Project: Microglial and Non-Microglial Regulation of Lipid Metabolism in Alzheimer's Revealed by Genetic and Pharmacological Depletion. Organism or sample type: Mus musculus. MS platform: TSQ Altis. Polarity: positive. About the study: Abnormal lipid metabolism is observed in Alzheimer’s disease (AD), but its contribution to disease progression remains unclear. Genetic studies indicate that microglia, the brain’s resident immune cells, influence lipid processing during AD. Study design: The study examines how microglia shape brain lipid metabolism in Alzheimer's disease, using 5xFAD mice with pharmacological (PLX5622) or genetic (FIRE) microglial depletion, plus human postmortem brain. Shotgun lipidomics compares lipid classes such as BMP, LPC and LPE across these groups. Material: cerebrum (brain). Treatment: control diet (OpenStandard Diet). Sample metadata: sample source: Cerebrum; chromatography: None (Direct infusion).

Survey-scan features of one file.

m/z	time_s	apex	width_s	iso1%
966.4	5	2.6e5	20	-
904.0	7	2.8e5	28	-
918.0	7	2.8e5	12	-
875.1	8	2.9e5	9	-
952.6	8	2.8e5	32	-
982.0	8	2.3e5	7	-
558.9	9	2.7e5	6	-
934.3	10	2.9e5	8	-
984.3	10	2.5e5	11	-
945.3	11	2.3e5	13	-
964.0	12	2.6e5	13	-
879.2	12	2.5e5	12	-
935.1	13	2.9e5	27	-
962.1	14	2.6e5	17	-
906.3	14	2.4e5	10	-
844.1	15	2.8e5	12	-
940.9	15	2.6e5	7	-
917.2	15	2.3e5	10	-
921.0	15	2.0e5	7	-
713.0	16	2.8e5	7	-
907.1	16	2.4e5	19	-
644.2	17	2.2e5	7	-
604.8	17	1.8e5	9	-
931.0	18	2.4e5	18	-
606.0	18	2.4e5	13	-
967.2	18	2.1e5	4	-
976.5	20	2.9e5	51	-
666.6	20	2.8e5	20	-
952.1	20	2.5e5	13	-
994.2	20	2.4e5	17	96
523.6	20	1.9e5	5	-
988.8	21	1.8e5	11	-
982.7	22	2.8e5	5	-
540.4	22	2.6e5	10	-
933.0	23	2.6e5	25	-
949.4	23	2.5e5	14	-
557.6	23	2.3e5	10	-
664.6	24	2.7e5	15	-
625.9	24	2.6e5	7	-
978.2	24	2.4e5	17	-
874.1	25	2.7e5	23	-
961.8	25	2.3e5	8	-
586.0	26	2.5e5	16	-
947.1	27	2.9e5	23	-
634.2	27	2.7e5	9	-
671.9	28	2.9e5	8	-
953.9	28	2.6e5	25	-
663.9	28	2.6e5	13	-
936.1	28	2.3e5	7	-
921.8	29	2.7e5	9	-
974.7	29	2.5e5	23	-
639.9	30	2.8e5	21	-
991.6	30	2.5e5	30	-
591.7	30	2.4e5	9	-
568.2	30	2.4e5	46	-
917.9	30	2.2e5	9	-
942.2	31	2.9e5	19	-
949.1	31	2.6e5	7	-
951.7	32	2.7e5	11	-
626.8	32	2.6e5	17	-
988.0	32	2.1e5	16	-
977.3	32	2.0e5	8	-
714.2	33	2.7e5	22	-
923.2	33	2.3e5	12	-
908.1	34	2.9e5	13	-
886.0	34	2.7e5	7	-
556.7	34	2.5e5	23	-
996.8	35	2.9e5	10	-
937.9	35	2.6e5	7	-
888.0	35	2.4e5	7	-
540.4	35	2.2e5	7	-
962.9	36	2.9e5	13	-
661.0	36	2.8e5	6	-
932.0	36	2.7e5	294	-
957.5	37	2.9e5	294	-
590.1	37	2.7e5	10	-
990.1	38	2.8e5	28	-
557.4	39	2.8e5	12	-
863.3	39	2.4e5	8	-
629.9	40	2.7e5	9	-
905.3	40	2.5e5	9	90
902.0	41	2.7e5	12	-
556.2	41	2.4e5	31	-
961.9	42	2.9e5	13	-
985.0	42	2.8e5	278	92
997.2	42	2.4e5	12	-
987.1	43	2.9e5	280	-
611.8	43	2.9e5	22	-
719.0	43	2.8e5	261	-
967.3	43	2.7e5	19	-
690.1	43	2.7e5	6	-
587.1	44	2.9e5	19	-
985.9	44	2.9e5	289	-
640.4	44	2.7e5	20	-
925.1	44	2.6e5	25	-
927.1	44	2.1e5	7	-
641.9	45	2.5e5	12	-
644.4	45	2.4e5	267	-
665.9	45	2.4e5	272	-
544.6	45	1.6e5	12	-
